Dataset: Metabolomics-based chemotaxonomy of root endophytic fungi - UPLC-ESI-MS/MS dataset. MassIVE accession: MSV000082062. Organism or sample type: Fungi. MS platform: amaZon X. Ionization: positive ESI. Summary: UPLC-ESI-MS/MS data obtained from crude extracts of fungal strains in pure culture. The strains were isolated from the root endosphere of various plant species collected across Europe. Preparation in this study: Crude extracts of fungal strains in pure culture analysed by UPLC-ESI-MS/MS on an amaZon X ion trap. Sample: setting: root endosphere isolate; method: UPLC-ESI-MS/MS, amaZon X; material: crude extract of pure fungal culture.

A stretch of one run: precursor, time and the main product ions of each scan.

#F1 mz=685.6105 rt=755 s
# S (over 40%)
648.645 666.615 667.648
# M (10 to 40%)
238.928 282.875 334.902 603.197 629.459 633.440 638.368 648.023 650.514 666.925 668.520 669.271
# W (up to 10%)
200.022 273.866 323.022 557.147 558.246 642.553 665.584

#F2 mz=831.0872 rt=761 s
# S (over 40%)
472.141 474.153
# M (10 to 40%)
473.190 475.126
# W (up to 10%)
450.115 451.082 490.093

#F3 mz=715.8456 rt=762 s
# S (over 40%)
433.084
# M (10 to 40%)
270.991 283.130 434.072 441.044 462.866 467.387 554.338 575.435 576.378 697.368 698.429
# W (up to 10%)
313.022 379.078 436.959 442.334 493.115 575.227 577.399 626.462 640.334 697.569

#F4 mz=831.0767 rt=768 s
# S (over 40%)
472.076 474.193 475.133 601.518
# M (10 to 40%)
265.053 376.928 450.153 473.072 531.116 562.772 573.192 573.483 574.273 576.210 747.647 749.365 765.522 793.336 813.320 813.600 815.396 821.118

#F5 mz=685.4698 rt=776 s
# S (over 40%)
666.637 668.582
# M (10 to 40%)
551.366 638.513 648.479 667.578
# W (up to 10%)
193.053 196.028 282.212 310.273 313.098 326.858 342.303 357.038 402.053 462.053 632.557 639.157 664.991 667.133 669.587 683.443

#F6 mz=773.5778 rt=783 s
# S (over 40%)
754.501 755.484
# M (10 to 40%)
756.507
# W (up to 10%)
681.348

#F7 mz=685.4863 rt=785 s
# S (over 40%)
666.572 667.648 668.542
# M (10 to 40%)
595.417 631.615 648.550 650.618 667.194
# W (up to 10%)
282.147 328.897 329.214 348.147 383.209 386.136 426.180 512.272 515.237 543.491 622.400 649.152 665.496 666.931

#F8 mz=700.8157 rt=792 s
# S (over 40%)
682.581
# M (10 to 40%)
664.652 683.506 684.580
# W (up to 10%)
282.010 619.224 665.545 681.572 683.669

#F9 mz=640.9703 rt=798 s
# S (over 40%)
283.172
# M (10 to 40%)
252.960 255.022 363.149 371.022 454.303 495.272 538.928 621.271
# W (up to 10%)
238.990 266.897 285.053 300.928 468.115 504.116 518.084 558.334 593.460 596.303 622.491 623.684 639.434

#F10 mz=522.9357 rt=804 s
# S (over 40%)
270.161 298.183
# M (10 to 40%)
268.116 271.150 299.118
# W (up to 10%)
270.935 296.209 506.240

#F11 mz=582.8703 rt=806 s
# S (over 40%)
298.146 311.153
# M (10 to 40%)
312.150 376.866 564.390
# W (up to 10%)
254.084 260.803 270.053 273.240 296.928 299.117 300.177 316.058 325.084 372.148 418.834 499.240 505.116 546.304 548.485 565.476

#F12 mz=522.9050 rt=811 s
# S (over 40%)
270.208 298.118
# M (10 to 40%)
199.178
# W (up to 10%)
209.928 295.018 383.208

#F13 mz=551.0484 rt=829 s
# S (over 40%)
298.228
# M (10 to 40%)
299.216 507.047
# W (up to 10%)
320.387 399.241 467.053 505.210

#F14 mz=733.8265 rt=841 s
# S (over 40%)
397.241 408.055 467.210 577.241 666.459 717.387
# M (10 to 40%)
282.959 418.052 434.083 462.897 477.138 508.491 557.835 572.242 579.116 619.334 674.270 682.028 689.524 697.522 716.365 718.843

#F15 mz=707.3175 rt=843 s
# S (over 40%)
607.234 663.331
# M (10 to 40%)
283.183 529.023 641.428 705.478
# W (up to 10%)
284.234 362.959 365.085 381.834 407.303 417.117 425.136 592.334 597.366 620.366 641.184 659.334 662.491 669.398 689.274 693.160

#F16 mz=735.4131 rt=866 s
# S (over 40%)
501.158 519.177 653.336 654.278
# M (10 to 40%)
385.066 502.175 520.195 653.933
# W (up to 10%)
386.030 386.200 517.242 532.997 534.085 605.241 635.297 650.319 652.525 652.864 655.076 655.320 731.515 733.504

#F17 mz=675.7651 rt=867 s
# S (over 40%)
388.951 418.940 541.282 542.164 657.384
# M (10 to 40%)
268.897 350.022 388.715 389.800 433.116 437.048 453.022 593.210 593.469 658.311
# W (up to 10%)
318.959 331.022 436.825 545.334 555.292 577.308 645.230

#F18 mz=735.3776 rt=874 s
# S (over 40%)
654.381 733.612
# M (10 to 40%)
226.959 270.875 271.024 403.147 435.116 480.116 504.334 523.147 533.335 548.210 589.116 652.335 653.396 653.776 654.205 671.086 690.428 691.154 715.541 733.344

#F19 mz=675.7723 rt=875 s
# S (over 40%)
234.116 366.959 389.110 391.084 413.116 555.116 559.272 584.397 600.241 603.272 605.177 638.434 658.366
# M (10 to 40%)
310.835 335.991 419.086 420.084 453.240 588.366 601.180 640.428 657.532

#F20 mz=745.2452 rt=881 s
# S (over 40%)
663.364 664.351
# M (10 to 40%)
607.211 608.211 665.387 675.374 676.316
# W (up to 10%)
467.303 551.147 606.807 635.304 677.321 743.584

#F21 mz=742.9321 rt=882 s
# S (over 40%)
663.369
# M (10 to 40%)
607.277 664.325
# W (up to 10%)
608.274 675.360

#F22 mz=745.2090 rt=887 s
# S (over 40%)
663.377 664.333
# M (10 to 40%)
607.273 665.320
# W (up to 10%)
608.283 663.872

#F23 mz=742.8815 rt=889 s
# S (over 40%)
663.367
# M (10 to 40%)
607.288 664.303
# W (up to 10%)
608.236

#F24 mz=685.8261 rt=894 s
# S (over 40%)
270.118 426.147 428.272 432.491 639.430 642.343 669.190
# M (10 to 40%)
347.209 360.927 429.053 431.053 616.483 619.179 666.522 667.365
# W (up to 10%)
393.174 498.330 621.580 651.355

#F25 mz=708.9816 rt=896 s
# S (over 40%)
663.397
# M (10 to 40%)
607.283 608.290 664.308
# W (up to 10%)
609.285 665.342

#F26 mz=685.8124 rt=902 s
# S (over 40%)
513.157 535.147 574.366 606.499 648.490
# M (10 to 40%)
269.053 429.084 431.147 431.808 445.209 483.236 500.740 517.242 536.272 559.115 596.145 597.209 638.805 667.184
# W (up to 10%)
424.058 450.114 451.020

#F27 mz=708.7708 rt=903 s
# S (over 40%)
663.353
# M (10 to 40%)
607.305 608.303 664.413
# W (up to 10%)
665.320

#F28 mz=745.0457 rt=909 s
# S (over 40%)
663.360 664.368
# M (10 to 40%)
665.451 667.268
# W (up to 10%)
418.991 463.212 607.086 607.346 608.270 725.428

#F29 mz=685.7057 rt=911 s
# S (over 40%)
221.928 282.960 450.085 451.194 501.331 557.115 633.429 658.835 667.441
# M (10 to 40%)
349.147 358.928 377.897 392.365 397.147 502.085 627.440 638.428 640.335 648.491 649.459 666.492 669.616

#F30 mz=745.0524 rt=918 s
# S (over 40%)
664.351
# M (10 to 40%)
463.040 464.169 608.220 619.344 663.314 663.509 665.341
# W (up to 10%)
285.959 303.115 314.834 440.085 543.084 603.465 609.363 667.366 675.266 699.441 726.455 727.023 742.411 743.435
